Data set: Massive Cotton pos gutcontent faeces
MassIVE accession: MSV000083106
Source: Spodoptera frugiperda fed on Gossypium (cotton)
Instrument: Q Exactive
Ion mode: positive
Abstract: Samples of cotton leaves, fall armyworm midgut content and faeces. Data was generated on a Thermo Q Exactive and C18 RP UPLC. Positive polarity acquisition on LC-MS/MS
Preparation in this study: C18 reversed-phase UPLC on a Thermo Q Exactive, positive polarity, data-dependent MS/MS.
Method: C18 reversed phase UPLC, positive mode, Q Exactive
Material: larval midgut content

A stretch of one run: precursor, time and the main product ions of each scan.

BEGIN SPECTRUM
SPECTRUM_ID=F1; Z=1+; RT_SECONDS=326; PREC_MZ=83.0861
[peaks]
(55.055 m/z, 100)
(83.086 m/z, 11)
(53.039 m/z, 2)
END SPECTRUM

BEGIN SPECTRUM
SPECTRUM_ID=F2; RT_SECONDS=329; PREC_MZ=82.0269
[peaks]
(53.003 m/z, 100)
(53.998 m/z, 26)
(67.990 m/z, 14)
(52.019 m/z, 7)
(78.009 m/z, 6)
(80.058 m/z, 6)
END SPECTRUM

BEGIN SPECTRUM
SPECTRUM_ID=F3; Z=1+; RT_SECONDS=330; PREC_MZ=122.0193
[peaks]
(122.020 m/z, 100)
(97.008 m/z, 9)
(106.040 m/z, 6)
END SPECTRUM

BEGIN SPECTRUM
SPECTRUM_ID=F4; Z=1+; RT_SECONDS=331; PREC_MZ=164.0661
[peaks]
(122.020 m/z, 100)
(146.030 m/z, 49)
(119.976 m/z, 23)
(128.019 m/z, 19)
(118.968 m/z, 13)
(116.952 m/z, 10)
(84.960 m/z, 8)
(134.962 m/z, 7)
(55.935 m/z, 7)
(117.960 m/z, 6)
(118.035 m/z, 5)
(104.009 m/z, 5)
(100.025 m/z, 5)
(135.946 m/z, 4)
(85.964 m/z, 4)
(136.046 m/z, 3)
(100.957 m/z, 3)
(105.935 m/z, 3)
(121.966 m/z, 3)
(146.063 m/z, 3)
(90.948 m/z, 3)
(84.974 m/z, 2)
(86.956 m/z, 2)
(72.079 m/z, 2)
END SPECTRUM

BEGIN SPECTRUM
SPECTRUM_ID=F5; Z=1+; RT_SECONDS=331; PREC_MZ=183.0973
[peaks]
(113.964 m/z, 100)
(141.959 m/z, 36)
(159.969 m/z, 25)
(97.969 m/z, 21)
(131.974 m/z, 21)
(99.004 m/z, 16)
(72.938 m/z, 13)
(90.948 m/z, 5)
(56.943 m/z, 4)
(115.980 m/z, 2)
(164.970 m/z, 2)
(80.993 m/z, 2)
(118.943 m/z, 1)
(148.977 m/z, 1)
(130.967 m/z, 1)
(74.953 m/z, 1)
(105.034 m/z, 1)
END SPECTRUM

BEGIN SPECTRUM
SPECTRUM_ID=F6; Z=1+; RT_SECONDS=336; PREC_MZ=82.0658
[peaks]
(53.003 m/z, 100)
(71.030 m/z, 61)
(62.024 m/z, 29)
(82.066 m/z, 20)
(53.998 m/z, 13)
(67.990 m/z, 10)
END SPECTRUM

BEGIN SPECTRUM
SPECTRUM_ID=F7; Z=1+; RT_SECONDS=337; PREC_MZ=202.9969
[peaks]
(179.981 m/z, 100)
(197.992 m/z, 67)
(100.025 m/z, 45)
(133.975 m/z, 43)
(84.960 m/z, 40)
(162.008 m/z, 32)
(143.997 m/z, 27)
(82.014 m/z, 27)
(118.035 m/z, 13)
(132.102 m/z, 11)
(161.969 m/z, 11)
(184.970 m/z, 8)
(130.967 m/z, 7)
(151.985 m/z, 7)
(117.980 m/z, 7)
(128.951 m/z, 6)
(114.956 m/z, 5)
(132.868 m/z, 5)
(157.958 m/z, 4)
(56.065 m/z, 4)
END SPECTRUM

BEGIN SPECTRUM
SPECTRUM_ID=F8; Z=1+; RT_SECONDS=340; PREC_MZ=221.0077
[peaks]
(179.981 m/z, 100)
(197.992 m/z, 77)
(100.025 m/z, 18)
(82.014 m/z, 11)
(202.997 m/z, 8)
(161.971 m/z, 6)
(216.002 m/z, 6)
(203.059 m/z, 6)
(118.035 m/z, 4)
(138.918 m/z, 4)
(84.961 m/z, 4)
(99.004 m/z, 3)
(221.008 m/z, 3)
(163.131 m/z, 3)
(208.188 m/z, 3)
(190.055 m/z, 3)
(214.263 m/z, 3)
(167.998 m/z, 2)
END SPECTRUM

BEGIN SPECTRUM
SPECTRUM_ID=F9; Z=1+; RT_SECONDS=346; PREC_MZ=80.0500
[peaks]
(80.050 m/z, 100)
(53.003 m/z, 40)
(53.998 m/z, 10)
(67.990 m/z, 4)
(63.885 m/z, 3)
END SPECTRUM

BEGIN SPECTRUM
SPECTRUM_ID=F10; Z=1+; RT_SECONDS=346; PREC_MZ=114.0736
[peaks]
(91.058 m/z, 100)
(73.047 m/z, 92)
(72.938 m/z, 56)
(90.948 m/z, 14)
(91.001 m/z, 7)
(96.081 m/z, 5)
(79.055 m/z, 5)
(69.070 m/z, 4)
(95.903 m/z, 3)
(72.081 m/z, 3)
(111.104 m/z, 3)
END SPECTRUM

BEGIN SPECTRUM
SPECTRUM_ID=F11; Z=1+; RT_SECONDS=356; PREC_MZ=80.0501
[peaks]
(80.050 m/z, 100)
(53.003 m/z, 29)
(53.998 m/z, 12)
(67.990 m/z, 7)
(57.029 m/z, 4)
END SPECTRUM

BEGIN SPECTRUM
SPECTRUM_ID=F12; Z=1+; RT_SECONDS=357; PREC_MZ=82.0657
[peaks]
(71.030 m/z, 100)
(53.003 m/z, 45)
(62.025 m/z, 34)
(53.998 m/z, 11)
(82.066 m/z, 11)
(67.990 m/z, 5)
END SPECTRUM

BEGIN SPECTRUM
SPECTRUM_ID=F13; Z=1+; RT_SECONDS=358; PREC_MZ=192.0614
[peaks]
(128.019 m/z, 100)
(150.014 m/z, 37)
(99.004 m/z, 31)
(110.009 m/z, 29)
(169.035 m/z, 19)
(132.004 m/z, 15)
(126.998 m/z, 11)
(146.030 m/z, 11)
(157.013 m/z, 8)
(151.024 m/z, 7)
(100.025 m/z, 7)
(108.988 m/z, 6)
(157.976 m/z, 6)
(151.035 m/z, 5)
(86.993 m/z, 5)
(96.995 m/z, 5)
(123.964 m/z, 5)
(98.007 m/z, 4)
(138.034 m/z, 4)
(151.940 m/z, 4)
END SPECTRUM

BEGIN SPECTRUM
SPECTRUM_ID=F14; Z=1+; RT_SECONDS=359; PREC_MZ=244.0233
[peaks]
(179.981 m/z, 100)
(197.992 m/z, 65)
(202.997 m/z, 14)
(100.025 m/z, 13)
(82.014 m/z, 12)
(161.971 m/z, 8)
(128.951 m/z, 8)
(122.020 m/z, 7)
(148.977 m/z, 5)
(221.007 m/z, 5)
(130.967 m/z, 5)
(219.989 m/z, 4)
(152.057 m/z, 4)
(174.977 m/z, 3)
(84.960 m/z, 3)
(168.112 m/z, 3)
(143.997 m/z, 3)
(216.828 m/z, 3)
(129.057 m/z, 2)
(59.959 m/z, 2)
(104.920 m/z, 2)
END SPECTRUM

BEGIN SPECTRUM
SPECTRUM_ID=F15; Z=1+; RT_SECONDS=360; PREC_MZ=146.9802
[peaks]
(123.965 m/z, 100)
(124.015 m/z, 74)
(105.954 m/z, 13)
(69.074 m/z, 6)
END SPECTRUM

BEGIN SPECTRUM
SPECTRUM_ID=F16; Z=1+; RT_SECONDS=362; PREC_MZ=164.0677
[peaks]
(100.025 m/z, 100)
(122.019 m/z, 71)
(82.014 m/z, 36)
(118.035 m/z, 26)
(123.041 m/z, 9)
(141.051 m/z, 6)
(94.966 m/z, 3)
(104.009 m/z, 3)
(107.980 m/z, 3)
END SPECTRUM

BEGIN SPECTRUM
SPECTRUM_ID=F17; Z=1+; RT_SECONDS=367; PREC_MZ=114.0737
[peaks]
(91.058 m/z, 100)
(73.047 m/z, 80)
(72.938 m/z, 18)
(90.948 m/z, 6)
(91.001 m/z, 5)
(71.030 m/z, 5)
(75.027 m/z, 3)
(62.024 m/z, 2)
(79.055 m/z, 2)
(108.958 m/z, 2)
(72.081 m/z, 1)
(69.071 m/z, 1)
(100.006 m/z, 1)
(61.011 m/z, 1)
END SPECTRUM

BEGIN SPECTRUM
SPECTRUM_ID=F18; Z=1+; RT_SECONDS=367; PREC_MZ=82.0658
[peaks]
(71.030 m/z, 100)
(62.025 m/z, 37)
(53.003 m/z, 13)
(56.965 m/z, 5)
END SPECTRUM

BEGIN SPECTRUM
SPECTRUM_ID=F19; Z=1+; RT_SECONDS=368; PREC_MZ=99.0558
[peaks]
(99.056 m/z, 100)
(88.005 m/z, 97)
(87.005 m/z, 78)
(56.965 m/z, 46)
(72.045 m/z, 46)
(77.999 m/z, 35)
(71.050 m/z, 25)
END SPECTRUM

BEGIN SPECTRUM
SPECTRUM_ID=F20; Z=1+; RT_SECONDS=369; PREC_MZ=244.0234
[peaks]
(179.981 m/z, 100)
(197.992 m/z, 70)
(202.997 m/z, 17)
(82.014 m/z, 12)
(128.951 m/z, 12)
(148.977 m/z, 12)
(100.025 m/z, 10)
(130.967 m/z, 9)
(208.097 m/z, 7)
(221.008 m/z, 7)
(161.971 m/z, 7)
(146.962 m/z, 4)
(220.906 m/z, 3)
(222.759 m/z, 3)
(226.107 m/z, 3)
(174.976 m/z, 3)
(231.898 m/z, 2)
(89.940 m/z, 2)
(131.064 m/z, 2)
(65.981 m/z, 2)
END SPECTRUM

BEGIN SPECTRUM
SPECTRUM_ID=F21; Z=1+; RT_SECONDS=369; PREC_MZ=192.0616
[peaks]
(128.020 m/z, 100)
(110.009 m/z, 29)
(169.035 m/z, 16)
(146.030 m/z, 10)
(123.965 m/z, 9)
(151.024 m/z, 8)
(86.993 m/z, 7)
(100.025 m/z, 6)
(82.014 m/z, 6)
(151.035 m/z, 5)
(99.004 m/z, 5)
(168.940 m/z, 5)
(166.987 m/z, 5)
(139.003 m/z, 4)
(68.983 m/z, 4)
(160.051 m/z, 4)
(157.013 m/z, 4)
(157.977 m/z, 4)
(117.000 m/z, 3)
(96.996 m/z, 3)
END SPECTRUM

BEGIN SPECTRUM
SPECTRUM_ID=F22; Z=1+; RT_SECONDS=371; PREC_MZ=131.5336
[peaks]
(88.005 m/z, 100)
(122.019 m/z, 40)
(79.018 m/z, 18)
(97.010 m/z, 18)
(79.000 m/z, 14)
(99.004 m/z, 12)
(115.964 m/z, 7)
(75.027 m/z, 6)
(116.972 m/z, 5)
(115.059 m/z, 5)
(59.045 m/z, 5)
(70.018 m/z, 5)
(52.022 m/z, 4)
END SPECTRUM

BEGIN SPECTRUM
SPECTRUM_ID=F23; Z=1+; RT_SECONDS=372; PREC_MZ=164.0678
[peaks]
(100.025 m/z, 100)
(82.014 m/z, 42)
(118.035 m/z, 26)
(122.019 m/z, 16)
(141.051 m/z, 7)
(123.041 m/z, 7)
(103.080 m/z, 3)
(99.017 m/z, 3)
(119.086 m/z, 3)
(141.033 m/z, 3)
(101.966 m/z, 2)
END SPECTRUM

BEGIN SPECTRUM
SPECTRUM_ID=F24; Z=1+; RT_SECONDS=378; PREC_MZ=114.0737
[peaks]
(91.058 m/z, 100)
(73.047 m/z, 79)
(72.938 m/z, 14)
(71.030 m/z, 6)
(114.074 m/z, 6)
(91.001 m/z, 4)
(90.948 m/z, 4)
(62.025 m/z, 2)
(93.037 m/z, 1)
(79.055 m/z, 1)
(81.996 m/z, 1)
(96.081 m/z, 1)
(61.011 m/z, 1)
END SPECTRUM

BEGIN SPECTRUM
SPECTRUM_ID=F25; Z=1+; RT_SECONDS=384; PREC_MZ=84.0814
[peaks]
(84.081 m/z, 100)
(56.050 m/z, 76)
(53.003 m/z, 45)
END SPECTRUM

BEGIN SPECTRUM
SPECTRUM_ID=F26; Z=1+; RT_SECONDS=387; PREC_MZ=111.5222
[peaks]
(88.005 m/z, 100)
(89.003 m/z, 73)
(79.000 m/z, 14)
(97.010 m/z, 13)
(79.997 m/z, 9)
(98.008 m/z, 7)
(56.965 m/z, 5)
(79.018 m/z, 5)
(60.045 m/z, 4)
(70.066 m/z, 4)
END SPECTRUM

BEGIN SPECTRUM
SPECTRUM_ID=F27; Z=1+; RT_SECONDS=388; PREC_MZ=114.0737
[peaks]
(73.047 m/z, 100)
(91.058 m/z, 93)
(72.938 m/z, 12)
(71.030 m/z, 5)
(91.001 m/z, 4)
(114.074 m/z, 4)
(75.027 m/z, 3)
(62.024 m/z, 3)
(90.948 m/z, 1)
(96.081 m/z, 1)
(69.070 m/z, 1)
(79.055 m/z, 1)
END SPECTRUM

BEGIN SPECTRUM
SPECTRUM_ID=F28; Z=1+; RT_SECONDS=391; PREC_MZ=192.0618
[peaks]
(128.019 m/z, 100)
(110.009 m/z, 21)
(169.035 m/z, 11)
(146.030 m/z, 10)
(123.965 m/z, 7)
(100.025 m/z, 5)
(151.024 m/z, 5)
(82.014 m/z, 4)
(166.987 m/z, 4)
(86.993 m/z, 4)
(151.035 m/z, 3)
(107.991 m/z, 3)
(168.940 m/z, 3)
(96.996 m/z, 3)
(169.052 m/z, 3)
(146.059 m/z, 3)
(89.092 m/z, 2)
(151.174 m/z, 2)
(94.021 m/z, 2)
(107.962 m/z, 2)
END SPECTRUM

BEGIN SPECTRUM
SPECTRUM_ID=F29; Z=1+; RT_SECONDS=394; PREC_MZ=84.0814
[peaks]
(84.081 m/z, 100)
(56.050 m/z, 70)
(64.042 m/z, 37)
(72.028 m/z, 29)
END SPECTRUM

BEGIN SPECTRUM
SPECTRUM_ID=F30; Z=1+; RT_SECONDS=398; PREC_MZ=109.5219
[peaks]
(87.005 m/z, 100)
(77.999 m/z, 73)
(86.007 m/z, 2)
(72.938 m/z, 2)
(77.002 m/z, 2)
(90.948 m/z, 1)
(74.998 m/z, 1)
(68.994 m/z, 1)
(96.010 m/z, 1)
END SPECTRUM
